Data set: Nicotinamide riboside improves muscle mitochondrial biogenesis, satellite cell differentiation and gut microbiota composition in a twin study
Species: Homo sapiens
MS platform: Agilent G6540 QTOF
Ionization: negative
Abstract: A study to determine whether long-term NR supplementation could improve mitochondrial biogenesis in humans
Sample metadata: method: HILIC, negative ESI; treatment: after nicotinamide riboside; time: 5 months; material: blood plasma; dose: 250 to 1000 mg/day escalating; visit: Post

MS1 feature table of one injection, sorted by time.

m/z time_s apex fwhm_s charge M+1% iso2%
631.005 70 1.0e3 11 - - -
619.008 70 1.0e3 7 - - -
494.986 70 9.4e2 4 - - -
278.991 70 8.0e2 9 - - -
519.002 70 1.0e3 6 - - -
645.009 70 9.9e2 5 - - -
569.004 70 9.1e2 11 1 50 -
789.009 70 8.5e2 5 - - -
350.991 71 1.2e3 6 - - -
751.004 71 9.1e2 20 - - -
582.998 71 9.1e2 8 - - -
416.995 71 1.2e3 10 - - -
366.999 71 1.1e3 7 - - -
719.002 71 9.6e2 6 - - -
529.004 71 8.5e2 7 - - -
447.000 71 8.4e2 5 - - -
641.001 71 8.3e2 10 - - -
814.998 71 8.2e2 8 - - -
632.318 72 1.3e3 3 - - -
449.001 72 1.2e3 8 - - -
468.997 72 1.0e3 5 - - -
688.991 72 9.5e2 5 - - -
280.992 72 8.7e2 6 - - -
478.990 73 9.8e2 5 - - -
503.001 73 9.6e2 8 - - -
763.001 73 8.2e2 15 - - -
647.005 73 9.4e2 12 - - -
787.005 73 9.0e2 23 - - -
704.995 73 8.6e2 11 - - -
557.319 73 8.3e2 4 - - -
701.008 73 8.1e2 14 - - -
572.997 74 1.2e3 49 - - -
577.006 74 9.8e2 17 - - -
520.993 74 8.6e2 6 - - -
481.003 74 1.2e3 6 - - -
244.986 75 1.2e3 5 - - -
657.005 75 1.1e3 14 - - -
656.318 75 1.1e3 3 - - -
360.996 75 1.0e3 10 - - -
495.004 75 8.7e2 6 - - -
370.999 76 9.5e2 21 - - -
362.988 76 8.9e2 10 - - -
608.989 76 8.5e2 7 - - -
602.999 76 1.2e3 15 - - -
1091.720 76 1.1e3 3 - - -
1111.693 76 9.9e2 2 1 74 -
784.996 76 8.3e2 26 - - -
470.995 77 1.1e3 11 - - -
382.995 77 1.1e3 4 - - -
664.999 77 1.0e3 6 - - -
242.991 77 8.6e2 9 - - -
286.991 77 8.3e2 4 - - -
719.009 77 8.7e2 7 - - -
805.008 77 8.5e2 15 - - -
556.316 78 1.1e3 2 - - -
342.990 78 1.1e3 21 - - -
506.325 78 1.0e3 2 - - -
633.004 78 1.0e3 15 - - -
448.994 78 1.0e3 7 - - -
705.005 78 9.9e2 7 - - -
615.005 78 9.8e2 9 - - -
574.992 78 9.7e2 10 - - -
714.996 78 9.3e2 13 - - -
675.005 78 8.8e2 10 - - -
469.001 79 1.1e3 7 - - -
584.998 79 1.1e3 68 - - -
521.003 79 9.9e2 6 - - -
291.000 79 9.6e2 8 - - -
348.992 79 8.3e2 7 - - -
690.998 79 8.1e2 7 - - -
330.996 79 8.1e2 6 - - -
300.995 79 1.1e3 4 - - -
394.989 79 1.1e3 5 - - -
543.003 79 9.5e2 9 - - -
292.987 79 9.4e2 30 - - -
554.306 79 8.4e2 7 - - -
540.996 80 1.2e3 20 - - -
433.001 80 1.2e3 10 - - -
336.992 80 1.1e3 12 - - -
517.003 80 1.1e3 8 - - -
580.998 80 1.1e3 18 - - -
366.994 80 1.0e3 13 - - -
446.995 80 9.9e2 12 - - -
420.999 80 9.9e2 10 - - -
549.003 80 9.6e2 6 - - -
669.005 80 9.5e2 10 - - -
684.996 80 8.9e2 7 - - -
504.309 80 8.9e2 4 - - -
284.996 80 8.9e2 9 - - -
378.998 80 8.7e2 4 - - -
530.999 81 1.1e3 17 - - -
583.001 81 1.1e3 11 - - -
304.988 81 1.1e3 18 - - -
713.001 81 1.1e3 9 - - -
392.990 81 1.0e3 17 - - -
424.990 81 9.5e2 5 - - -
476.995 81 1.2e3 32 - - -
396.994 81 1.2e3 54 - - -
652.997 81 1.1e3 15 - - -
262.995 81 1.1e3 10 - - -
741.005 81 9.8e2 21 - - -
320.999 81 8.9e2 8 - - -
460.999 81 8.9e2 22 - - -
701.000 81 8.1e2 15 - - -
561.000 81 8.1e2 6 - - -
771.012 81 8.0e2 7 - - -
418.989 82 1.2e3 8 - - -
352.994 82 1.0e3 12 - - -
596.998 82 1.0e3 7 - - -
388.998 82 1.0e3 27 - - -
699.005 82 9.2e2 11 - - -
593.000 82 9.1e2 4 - - -
601.003 82 8.1e2 9 - - -
514.993 82 1.1e3 11 - - -
1025.632 82 1.0e3 4 - - -
536.998 82 1.0e3 37 - - -
484.997 82 9.8e2 13 - - -
1103.647 82 9.2e2 4 - - -
562.311 82 8.2e2 3 - - -
596.355 83 1.2e3 3 - - -
344.991 83 1.2e3 11 - - -
463.001 83 1.2e3 9 - - -
739.002 83 9.4e2 26 - - -
360.994 83 8.7e2 12 - - -
704.996 83 8.7e2 4 - - -
1033.647 83 8.6e2 2 1 55 -
590.997 84 8.9e2 13 - - -
242.988 84 8.8e2 10 - - -
494.995 84 8.5e2 6 - - -
548.996 84 8.5e2 6 - - -
226.994 84 1.2e3 32 - - -
515.000 84 1.1e3 26 - - -
296.997 84 1.1e3 45 - - -
466.995 84 1.0e3 16 - - -
625.004 84 9.9e2 9 - - -
298.993 84 9.1e2 15 - - -
526.315 85 1.2e3 3 - - -
542.995 85 9.9e2 25 - - -
655.005 85 9.9e2 6 - - -
639.002 85 9.6e2 16 - - -
774.998 85 8.8e2 23 - - -
380.994 85 8.6e2 42 - - -
769.009 85 1.0e3 12 - - -
538.997 85 9.7e2 35 - - -
682.998 85 9.3e2 20 - - -
657.001 85 8.8e2 15 - - -
721.003 85 8.6e2 35 - - -
532.997 86 1.1e3 25 - - -
761.001 86 1.0e3 18 - - -
447.001 86 9.9e2 4 - - -
332.999 86 9.0e2 14 - - -
599.000 87 1.1e3 68 - - -
442.992 87 1.0e3 12 - - -
414.996 87 1.0e3 31 - - -
691.003 87 9.5e2 18 - - -
280.986 87 9.0e2 12 - - -
224.997 87 8.7e2 16 - - -
274.995 87 8.6e2 17 - - -
713.011 87 8.2e2 6 - - -
378.994 87 8.2e2 7 - - -
405.001 87 8.1e2 4 - - -
685.004 87 8.0e2 38 - - -
468.995 87 1.1e3 21 - - -
558.998 87 1.0e3 41 - - -
673.009 87 8.4e2 6 - - -
556.325 88 1.0e3 2 - - -
420.991 88 9.7e2 12 - - -
614.996 88 9.6e2 16 - - -
783.009 88 9.2e2 16 - - -
733.001 88 8.6e2 30 - - -
687.001 88 8.1e2 38 - - -
703.008 88 1.1e3 6 - - -
384.995 88 1.1e3 18 - - -
262.993 88 1.0e3 9 - - -
382.997 88 1.0e3 13 - - -
428.998 88 1.0e3 32 - - -
653.002 88 9.9e2 13 - - -
663.004 88 9.9e2 27 - - -
582.998 88 9.7e2 22 - - -
348.994 88 9.4e2 26 - - -
256.988 88 9.4e2 29 - - -
751.006 88 9.2e2 20 - - -
759.008 88 8.4e2 12 - - -
446.996 88 8.3e2 31 - - -
228.991 89 1.1e3 17 - - -
435.000 89 1.1e3 25 - - -
617.000 89 1.0e3 23 - - -
540.997 89 9.9e2 42 - - -
520.998 89 9.5e2 7 - - -
530.992 89 9.2e2 7 - - -
669.002 89 9.1e2 20 - - -
815.005 89 9.0e2 18 - - -
288.996 89 8.6e2 5 - - -
372.999 90 1.1e3 23 - - -
444.995 90 1.1e3 24 - - -
494.995 90 1.0e3 11 - - -
449.000 90 1.0e3 22 - - -
412.995 90 1.0e3 56 - - -
640.996 90 8.7e2 17 - - -
78.919 90 1.2e3 4 - - -
